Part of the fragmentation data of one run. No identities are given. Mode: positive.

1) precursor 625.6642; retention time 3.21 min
mz Int.
622.0311 100
623.0344 77
540.0078 17
624.0369 14
477.9915 8
541.0110 8
558.0178 7
455.9885 6
393.9723 5
475.9951 4

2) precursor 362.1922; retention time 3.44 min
mz Int.
362.1922 100
359.6853 52
207.0500 26

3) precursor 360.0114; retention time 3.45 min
mz Int.
233.0678 100
277.0972 76
133.0863 51
251.0780 50
89.0606 46
337.1726 43
218.1030 40
174.0699 36
315.1540 34
207.0550 33

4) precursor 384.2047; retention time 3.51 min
mz Int.
384.2062 100
381.7017 22
382.1984 11
381.2017 8
89.0613 6
196.0875 6
262.1253 6

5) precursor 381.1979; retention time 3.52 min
mz Int.
381.1980 100
277.0941 32
207.0563 26
133.0856 26
359.1857 21
262.1296 19
218.1019 19
161.0674 19
189.0399 18
233.0699 17

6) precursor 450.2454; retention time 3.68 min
mz Int.
450.2464 100
447.2383 20
447.7411 13
133.0859 7
448.2354 4
144.0791 4
89.0609 3
425.2242 3
277.0966 3
448.7363 3

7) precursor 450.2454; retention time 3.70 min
mz Int.
450.2473 100
447.2358 27
447.7421 17
133.0874 10
144.0801 9
448.2410 9
177.1134 7
425.2214 7
207.0566 5
89.0588 5

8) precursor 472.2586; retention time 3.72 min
mz Int.
472.2589 100
469.2488 21
469.7526 14
133.0853 5
470.2556 4
144.0765 3
177.1115 3
447.2352 3
89.0595 2
196.0857 2

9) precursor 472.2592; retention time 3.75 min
mz Int.
472.2589 100
469.7513 13
469.2486 12
133.0882 7
447.7299 5

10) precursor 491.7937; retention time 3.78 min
mz Int.
133.0883 100
89.0604 59
144.0790 43
251.0805 37
469.2475 36
218.0981 30
196.0876 27

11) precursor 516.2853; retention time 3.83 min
mz Int.
516.2861 100
513.2756 8
513.7772 4
133.0873 3
177.1098 3
514.2781 3
262.1258 2
144.0708 2
89.0622 1

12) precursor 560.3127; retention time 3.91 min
mz Int.
560.3110 100
133.0858 16
557.3027 6
177.1124 6
89.0604 5
557.8076 4
102.0676 3
558.3111 3
124.0823 2
221.1391 2

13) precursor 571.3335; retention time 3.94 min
mz Int.
133.0859 100
89.0604 66
177.1124 47
144.0778 34
166.0904 26
134.0893 10
221.1399 10
124.0804 9
102.0671 9
131.0691 6

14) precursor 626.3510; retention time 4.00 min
mz Int.
626.3515 100
623.0339 65
624.0363 17
541.0115 6
623.3435 5
623.8440 4
144.0773 3
133.0867 3
622.0280 3
177.1126 3

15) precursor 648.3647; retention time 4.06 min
mz Int.
648.3654 100
133.0854 74
89.0607 45
124.0812 27
102.0683 24
177.1126 17
131.0718 14
146.0944 12
645.3537 9
80.0585 7

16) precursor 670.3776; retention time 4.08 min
mz Int.
670.3777 100
133.0866 9
177.1128 7
667.3705 6
89.0613 5
124.0818 3
667.8722 3
144.0779 2
221.1390 2
668.3752 2

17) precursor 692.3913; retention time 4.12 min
mz Int.
692.3896 100
133.0862 86
89.0608 39
177.1144 26
124.0829 19
102.0683 16
129.1021 14
87.0449 11
173.1282 11
155.0965 9

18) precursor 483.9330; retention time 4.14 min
mz Int.
481.9285 100
483.9329 89
482.2597 72
133.0861 63
89.0611 45
177.1127 34
144.0775 29
124.0816 28
102.0689 20
481.2601 14

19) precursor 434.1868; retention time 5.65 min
mz Int.
119.0866 100
135.0823 58
107.0867 39
120.0868 17

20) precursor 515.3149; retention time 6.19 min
mz Int.
459.2497 100
104.1077 48
313.2754 32
460.2515 19
146.9822 18
478.3296 13
184.0731 10
86.0976 8
515.3135 7
314.2769 5

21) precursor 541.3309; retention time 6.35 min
mz Int.
485.2653 100
104.1071 31
339.2906 19
486.2714 16
146.9833 13
504.3483 8
505.3513 6
184.0756 5
541.3281 4

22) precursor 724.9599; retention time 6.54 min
mz Int.
133.0871 100
247.2074 72
291.2368 71
144.0780 61
495.2595 47
177.1110 46
188.1005 46
89.0631 43
407.2013 35
199.0951 30

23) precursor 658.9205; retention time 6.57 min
mz Int.
247.2069 100
89.0619 91
133.0851 90
144.0778 89
124.0806 38
165.0905 36
121.0649 36
177.1141 34
147.0810 33
407.1964 32

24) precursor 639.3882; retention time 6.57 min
mz Int.
639.3838 100
636.8760 8
133.0866 7
636.3745 7
247.2071 5
89.0599 4
121.0655 3
188.1067 3
177.1105 2
166.0931 2

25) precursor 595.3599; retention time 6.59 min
mz Int.
595.3571 100
592.3473 12
133.0874 9
593.3515 7
89.0608 5
166.0918 5

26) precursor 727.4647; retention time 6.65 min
mz Int.
727.4628 100
727.9578 1

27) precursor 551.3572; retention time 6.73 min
mz Int.
551.3548 100
184.0735 11
367.3237 5

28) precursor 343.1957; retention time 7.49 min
mz Int.
343.1962 100
211.0653 6
151.0084 4
321.2349 4
229.0762 3
105.0015 3
223.0638 3
241.0775 3
325.1861 3
110.9752 3

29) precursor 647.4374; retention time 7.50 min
mz Int.
343.1964 100
361.2063 29
344.2000 23
362.2106 8
327.2154 6
349.2157 5
645.4247 5

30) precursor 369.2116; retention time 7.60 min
mz Int.
369.2106 100
288.4829 10
251.0950 7
128.9857 6

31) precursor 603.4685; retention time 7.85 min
mz Int.
339.2216 100
321.2124 34
357.2330 18
340.2266 17
322.2176 6

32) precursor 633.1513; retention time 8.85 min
mz Int.
633.1511 100
356.0739 10
287.0070 9
631.0201 8
355.0748 8
223.0636 7
225.0513 6
371.0970 6
357.0640 5
286.0159 5

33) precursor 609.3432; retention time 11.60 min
mz Int.
609.3425 100
158.9675 6
90.9801 5
200.9542 5

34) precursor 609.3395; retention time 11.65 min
mz Int.
609.3416 100

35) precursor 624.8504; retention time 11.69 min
mz Int.
622.0313 100
623.0334 13
540.0072 11
477.9889 6
226.9528 5

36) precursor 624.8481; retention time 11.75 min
mz Int.
622.0297 100
623.0345 16
540.0073 14
216.9232 6
158.9660 5
226.9534 5
477.9910 4

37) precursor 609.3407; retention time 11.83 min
mz Int.
609.3420 100
216.9241 5
270.9794 4

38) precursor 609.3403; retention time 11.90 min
mz Int.
609.3424 100
135.0024 4

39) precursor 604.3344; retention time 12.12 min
mz Int.
604.3373 100
208.8901 6
600.9948 5
581.6552 4
581.3151 4
600.6592 4
601.3353 3

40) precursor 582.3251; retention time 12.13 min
mz Int.
582.3239 100
579.6709 9
158.9660 6
166.0917 6
80.9482 6
90.9764 4

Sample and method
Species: Homo sapiens
Mass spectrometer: impact
Study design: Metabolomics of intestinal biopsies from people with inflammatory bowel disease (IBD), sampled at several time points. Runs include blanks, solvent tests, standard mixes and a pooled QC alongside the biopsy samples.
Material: intestinal biopsy
Clinical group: inflammatory bowel disease
